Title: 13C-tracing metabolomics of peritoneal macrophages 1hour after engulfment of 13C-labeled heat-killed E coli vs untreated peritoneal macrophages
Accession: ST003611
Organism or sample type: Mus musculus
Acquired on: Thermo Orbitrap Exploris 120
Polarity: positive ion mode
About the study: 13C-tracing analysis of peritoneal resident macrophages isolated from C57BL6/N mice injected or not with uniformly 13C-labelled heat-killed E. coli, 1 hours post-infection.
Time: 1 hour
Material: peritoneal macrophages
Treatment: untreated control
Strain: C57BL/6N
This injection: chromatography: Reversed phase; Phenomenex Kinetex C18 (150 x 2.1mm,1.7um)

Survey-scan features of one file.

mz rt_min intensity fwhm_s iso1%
471.366 3.22 1.8e5 3 27
642.516 3.22 1.0e5 2 40
656.227 3.22 6.6e4 1 59
90.977 3.22 8.2e5 8 -
633.150 3.22 4.3e5 2 48
628.195 3.22 3.9e5 2 49
672.435 3.22 2.6e5 2 81
647.471 3.22 8.1e4 2 -
669.957 3.23 6.4e5 2 67
667.479 3.23 4.6e5 2 71
110.522 3.23 8.9e4 4 -
386.182 3.23 1.0e5 4 -
156.150 3.23 6.2e4 5 -
647.944 3.24 7.9e5 2 68
645.466 3.24 5.2e5 2 74
650.422 3.24 3.6e5 2 68
598.489 3.24 1.4e5 2 40
603.445 3.24 1.2e5 2 27
111.522 3.25 9.9e4 3 -
625.931 3.26 1.1e6 2 67
623.453 3.26 8.0e5 2 68
628.408 3.26 5.1e5 2 60
559.418 3.26 1.9e5 2 28
554.463 3.26 1.9e5 2 30
327.093 3.26 6.7e4 2 -
202.078 3.26 1.2e6 11 -
553.390 3.26 2.7e5 21 34
510.437 3.27 1.5e5 2 35
603.918 3.28 1.3e6 2 62
601.440 3.28 8.2e5 2 65
606.395 3.28 5.8e5 2 60
165.113 3.28 3.0e5 1 -
515.392 3.28 2.4e5 2 36
179.129 3.28 1.3e5 1 -
181.145 3.28 1.2e5 1 -
180.124 3.28 9.7e4 4 -
193.145 3.28 7.4e4 4 -
139.123 3.28 7.0e4 5 -
112.095 3.28 6.7e4 2 -
67.102 3.28 6.3e4 2 -
129.102 3.28 5.8e4 9 -
471.366 3.29 3.0e5 2 31
110.522 3.29 8.1e4 3 -
579.427 3.29 1.1e6 2 61
466.410 3.29 1.2e5 2 -
176.093 3.29 7.0e4 2 -
584.382 3.30 6.1e5 2 63
167.129 3.30 3.1e5 3 -
194.140 3.30 1.4e5 4 -
170.093 3.30 5.8e4 8 -
110.071 3.30 1.1e6 1 4
97.076 3.30 1.1e6 3 -
112.087 3.30 8.0e5 2 -
101.071 3.30 7.8e5 1 -
113.071 3.30 7.2e5 2 6
153.113 3.30 5.5e5 3 -
101.035 3.30 5.1e5 2 -
113.108 3.30 3.5e5 2 -
151.098 3.30 3.4e5 3 -
140.082 3.30 3.3e5 3 -
138.103 3.30 3.3e5 2 -
427.339 3.30 3.0e5 2 22
155.129 3.30 2.8e5 2 -
136.087 3.30 2.6e5 3 -
74.060 3.30 2.2e5 3 -
149.082 3.30 2.0e5 3 -
101.108 3.30 2.0e5 2 -
114.103 3.30 1.9e5 2 -
86.080 3.30 1.6e5 2 -
109.076 3.30 1.6e5 3 -
115.050 3.30 1.5e5 2 -
72.081 3.30 1.2e5 3 -
142.098 3.30 1.2e5 2 -
422.384 3.30 9.7e4 2 -
84.064 3.30 9.4e4 2 -
139.098 3.30 8.4e4 2 -
192.124 3.31 1.2e5 3 -
175.098 3.31 1.1e5 6 -
208.156 3.31 8.9e4 2 -
190.109 3.31 8.3e4 3 -
551.378 3.31 5.8e4 2 -
557.413 3.31 8.0e5 2 63
562.369 3.31 6.6e5 2 66
177.113 3.31 1.0e5 3 -
548.900 3.31 6.1e4 2 -
112.520 3.32 6.0e4 1 -
99.092 3.32 5.0e5 2 -
140.118 3.32 2.8e5 2 -
70.065 3.32 2.3e5 2 -
95.061 3.32 2.3e5 2 -
129.066 3.32 2.2e5 2 -
125.107 3.32 2.2e5 2 -
131.082 3.32 2.2e5 2 -
98.072 3.32 1.4e5 3 -
115.087 3.32 1.0e5 2 -
119.082 3.32 9.7e4 2 -
137.082 3.32 9.7e4 2 -
127.087 3.32 7.8e4 3 -
126.103 3.33 1.2e6 1 6
111.092 3.33 1.1e6 3 -
122.071 3.33 4.3e5 3 -
383.313 3.33 2.5e5 2 25
378.358 3.33 7.6e4 2 -
90.977 3.33 9.2e5 6 -
540.356 3.33 7.4e5 2 57
82.053 3.33 1.4e5 35 -
453.166 3.33 1.1e5 5 -
535.400 3.33 8.0e5 2 56
385.178 3.33 5.1e5 4 21
594.912 3.33 5.8e4 1 -
110.522 3.34 7.0e4 2 -
515.865 3.35 1.2e6 2 55
513.387 3.35 6.3e5 2 55
518.343 3.35 5.9e5 2 53
99.056 3.36 1.2e6 1 -
97.076 3.36 1.2e6 1 -
111.092 3.36 9.7e5 2 -
101.071 3.36 8.2e5 2 -
153.113 3.36 7.6e5 1 -
99.092 3.36 5.6e5 1 -
151.098 3.36 4.3e5 1 -
113.108 3.36 3.7e5 2 -
165.113 3.36 3.0e5 1 -
155.129 3.36 2.9e5 2 -
152.118 3.36 2.1e5 1 -
95.061 3.36 2.1e5 1 -
109.076 3.36 1.7e5 2 -
194.140 3.36 1.7e5 1 -
154.134 3.36 1.4e5 4 -
110.522 3.36 7.3e4 2 -
176.093 3.36 7.1e4 1 -
572.899 3.36 5.8e4 2 -
493.852 3.37 9.2e5 2 50
496.329 3.37 4.5e5 2 65
491.374 3.37 4.3e5 2 51
385.346 3.37 5.7e4 4 -
97.076 3.39 1.2e6 1 3
128.118 3.39 1.2e6 1 -
126.103 3.39 1.0e6 1 -
111.092 3.39 8.3e5 1 -
471.839 3.39 5.7e5 2 61
138.103 3.39 2.9e5 1 -
469.361 3.39 2.6e5 2 41
70.065 3.39 1.8e5 1 -
125.107 3.39 1.6e5 1 -
217.105 3.39 6.8e4 43 -
110.071 3.39 1.2e6 2 -
113.071 3.39 1.0e6 2 -
101.071 3.39 8.5e5 2 -
101.035 3.39 5.3e5 2 -
123.079 3.39 4.9e5 4 -
474.316 3.39 3.5e5 2 52
136.087 3.39 3.0e5 2 -
149.082 3.39 2.3e5 4 -
107.061 3.39 1.7e5 3 -
121.064 3.39 8.9e4 2 -
134.071 3.39 6.5e4 6 -
176.106 3.39 6.4e4 3 -
920.689 3.40 7.5e4 2 -
284.295 3.40 6.4e5 2 21
528.873 3.40 5.7e4 2 54
449.825 3.41 2.4e5 2 60
452.303 3.42 2.6e5 2 43
150.103 3.42 1.2e5 5 -
876.662 3.42 1.2e5 2 53
881.618 3.42 8.8e4 2 54
204.124 3.42 6.5e4 3 -
200.093 3.42 6.0e4 3 -
96.056 3.42 5.9e4 3 -
310.310 3.42 2.5e5 2 16
529.408 3.42 8.3e4 4 -
99.056 3.42 1.2e6 2 -
163.098 3.42 4.9e5 2 -
161.082 3.42 2.2e5 2 -
181.145 3.42 1.6e5 4 -
95.061 3.42 1.6e5 2 -
177.113 3.42 1.2e5 4 -
175.098 3.42 1.1e5 3 -
190.109 3.42 1.1e5 5 -
202.109 3.42 9.0e4 3 -
110.522 3.42 7.0e4 3 -
135.079 3.42 6.4e4 5 -
537.373 3.43 9.5e4 7 25
832.636 3.43 1.2e5 2 44
326.196 3.43 5.7e4 3 -
837.591 3.44 1.0e5 2 48
484.847 3.44 5.9e4 1 -
605.383 3.44 5.8e4 11 -
110.522 3.45 9.0e4 2 -
90.977 3.46 1.1e6 10 -
202.078 3.46 1.2e6 12 -
553.369 3.47 5.5e5 9 32
744.585 3.47 1.6e5 2 39
110.522 3.47 9.5e4 2 -
137.082 3.48 1.2e5 4 -
749.539 3.48 1.2e5 2 -
540.405 3.48 7.5e4 9 -
560.471 3.49 3.3e5 8 32
534.447 3.49 8.2e4 9 -
165.113 3.49 4.4e5 3 -
155.129 3.49 4.1e5 1 -
169.145 3.49 3.2e5 1 -
161.082 3.49 2.9e5 1 -
194.140 3.49 2.5e5 2 -
192.124 3.49 2.3e5 1 -
179.129 3.49 2.2e5 1 -
178.109 3.49 2.0e5 1 -
181.145 3.49 1.9e5 1 -
177.113 3.49 1.8e5 1 -
180.124 3.49 1.8e5 1 -
154.134 3.49 1.7e5 3 -
179.093 3.49 1.6e5 3 -
190.109 3.49 1.6e5 1 -
206.140 3.49 1.5e5 3 -
202.109 3.49 1.3e5 1 -
196.156 3.49 1.3e5 4 -
531.408 3.49 1.1e5 11 -
170.092 3.49 1.0e5 2 -
204.124 3.49 9.6e4 3 -
233.151 3.49 9.4e4 1 -
188.093 3.49 9.3e4 3 -
235.167 3.49 9.1e4 3 -
176.093 3.49 9.1e4 4 -
193.145 3.49 8.2e4 4 -
189.113 3.49 7.9e4 1 -
166.097 3.49 7.7e4 5 -
220.156 3.49 7.2e4 1 -
221.151 3.49 6.6e4 4 -
181.108 3.49 5.9e4 4 -
576.466 3.49 5.7e4 2 -
111.092 3.50 1.3e6 2 -
101.071 3.50 1.1e6 2 -
112.087 3.50 1.1e6 2 -
153.113 3.50 1.0e6 2 6
113.071 3.50 9.5e5 3 4
101.035 3.50 7.9e5 1 -
99.092 3.50 6.8e5 2 -
163.098 3.50 6.6e5 3 6
151.098 3.50 6.2e5 2 -
122.071 3.50 5.7e5 2 -
167.129 3.50 5.3e5 1 11
123.079 3.50 4.8e5 4 -
138.103 3.50 4.7e5 2 -
140.082 3.50 4.1e5 4 -
136.087 3.50 3.3e5 3 -
131.082 3.50 3.3e5 3 -
140.118 3.50 3.2e5 4 -
129.066 3.50 3.2e5 2 -
149.082 3.50 3.0e5 2 -
152.118 3.50 2.9e5 1 -
70.065 3.50 2.9e5 2 -
86.080 3.50 2.9e5 1 -
114.103 3.50 2.6e5 1 -
125.107 3.50 2.5e5 4 -
95.061 3.50 2.3e5 2 -
109.076 3.50 2.1e5 2 -
98.072 3.50 2.1e5 2 -
142.098 3.50 2.0e5 2 -
115.050 3.50 2.0e5 2 -
208.156 3.50 1.5e5 3 -
96.068 3.50 1.5e5 2 -
115.087 3.50 1.3e5 4 -
166.134 3.50 1.3e5 2 -
76.039 3.50 1.3e5 2 -
160.074 3.50 1.2e5 3 -
167.093 3.50 1.1e5 3 -
156.150 3.50 7.9e4 2 -
127.087 3.50 7.9e4 7 -
164.118 3.50 7.8e4 4 -
135.079 3.50 7.8e4 3 -
183.160 3.50 7.6e4 4 -
200.093 3.50 7.6e4 4 -
171.160 3.50 7.2e4 2 -
117.066 3.50 7.1e4 3 -
222.171 3.50 7.1e4 1 -
174.090 3.50 6.6e4 2 -
165.077 3.50 6.2e4 4 -
164.043 3.50 6.0e4 3 -
219.135 3.50 5.8e4 4 -
195.160 3.50 5.8e4 4 -
700.557 3.51 1.8e5 2 50
705.513 3.51 1.4e5 2 28
110.522 3.51 8.8e4 1 -
113.108 3.51 4.4e5 1 -
101.108 3.51 2.5e5 4 -
142.134 3.51 1.4e5 1 -
176.106 3.51 7.8e4 5 -
656.531 3.52 2.3e5 2 38
661.486 3.52 1.3e5 2 36
612.505 3.55 1.8e5 2 33
617.460 3.55 1.4e5 2 35
90.977 3.56 1.0e6 4 -
568.479 3.57 1.4e5 2 32
573.434 3.57 1.3e5 2 34
781.188 3.58 1.4e5 3 72
776.233 3.59 1.2e5 3 66
365.320 3.59 6.1e4 2 -
529.408 3.59 1.5e5 2 37
524.452 3.59 1.1e5 2 33
101.035 3.60 4.7e5 1 -
110.522 3.60 9.9e4 2 -
175.098 3.60 8.9e4 2 -
128.118 3.60 1.2e6 1 -
126.103 3.60 1.0e6 2 -
99.092 3.60 3.6e5 1 -
131.082 3.60 1.8e5 5 -
195.160 3.60 6.3e4 5 -
70.065 3.60 2.5e5 2 -
485.381 3.61 2.1e5 2 27
480.426 3.61 6.8e4 2 -
113.071 3.62 8.5e5 2 -
101.035 3.62 5.1e5 2 -
140.082 3.62 3.0e5 3 -
149.082 3.62 2.1e5 2 -
98.072 3.62 1.4e5 5 -
175.098 3.62 1.1e5 2 -
97.076 3.63 1.0e6 2 -
177.113 3.63 2.0e5 4 -
95.061 3.63 1.9e5 2 -
441.355 3.63 1.7e5 2 27
72.081 3.63 1.6e5 1 -
150.103 3.63 1.5e5 3 -
152.082 3.63 7.9e4 3 -
86.097 3.63 6.1e4 7 -
116.107 3.63 2.3e5 78 -
190.109 3.63 1.1e5 4 -
519.139 3.64 7.0e5 5 36
546.486 3.64 7.0e4 6 -
564.197 3.65 6.6e5 4 43
540.159 3.65 5.1e5 5 -
503.107 3.65 6.2e4 6 -
397.329 3.65 1.3e5 2 -
112.087 3.66 1.1e6 1 -
113.071 3.66 1.1e6 2 5
101.071 3.66 9.9e5 2 -
153.113 3.66 8.5e5 2 -
101.035 3.66 7.2e5 2 -
163.098 3.66 6.3e5 2 -
99.092 3.66 5.9e5 1 -
122.071 3.66 5.8e5 2 -
140.082 3.66 5.1e5 2 -
123.079 3.66 5.0e5 2 -
138.103 3.66 4.8e5 2 -
151.098 3.66 4.7e5 2 -
140.118 3.66 4.2e5 1 -
165.113 3.66 3.6e5 2 -
136.087 3.66 3.5e5 2 -
70.065 3.66 3.4e5 1 -
131.082 3.66 3.3e5 1 -
125.107 3.66 3.2e5 1 -
161.082 3.66 2.8e5 3 -
95.061 3.66 2.8e5 2 -
169.145 3.66 2.8e5 1 -
149.082 3.66 2.8e5 2 -
86.080 3.66 2.7e5 2 -
129.066 3.66 2.5e5 2 -
101.108 3.66 2.4e5 1 -
115.050 3.66 2.2e5 3 -
98.072 3.66 2.2e5 2 -
152.118 3.66 2.1e5 1 -
194.140 3.66 2.1e5 2 -
109.076 3.66 2.0e5 2 -
179.129 3.66 1.8e5 1 -
103.087 3.66 1.8e5 1 -
192.124 3.66 1.8e5 2 -
142.098 3.66 1.6e5 2 -
196.156 3.66 1.5e5 1 -
178.109 3.66 1.4e5 2 -
115.087 3.66 1.4e5 1 -
150.103 3.66 1.4e5 1 -
138.066 3.66 1.4e5 1 -
181.145 3.66 1.3e5 2 -
167.093 3.66 1.3e5 5 -
137.082 3.66 1.3e5 2 -
180.124 3.66 1.2e5 2 -
162.907 3.66 1.2e5 7 -
120.056 3.66 1.2e5 3 -
139.098 3.66 1.1e5 1 -
208.156 3.66 1.1e5 1 -
148.087 3.66 1.1e5 2 -
76.039 3.66 9.8e4 5 -
154.097 3.66 8.7e4 2 -
170.092 3.66 8.4e4 3 -
166.134 3.66 8.2e4 2 -
166.097 3.66 7.1e4 5 -
555.423 3.66 7.1e4 2 -
235.167 3.66 6.8e4 4 -
191.129 3.66 6.6e4 2 -
123.092 3.66 6.3e4 1 -
108.056 3.66 6.2e4 4 -
113.108 3.66 5.3e5 1 -
155.129 3.66 4.3e5 1 -
114.103 3.66 3.4e5 1 -
107.061 3.66 2.2e5 2 -
142.134 3.66 2.1e5 1 -
154.134 3.66 2.1e5 1 -
96.068 3.66 1.9e5 2 -
119.082 3.66 1.7e5 1 -
175.098 3.66 1.5e5 2 -
125.071 3.66 1.5e5 2 -
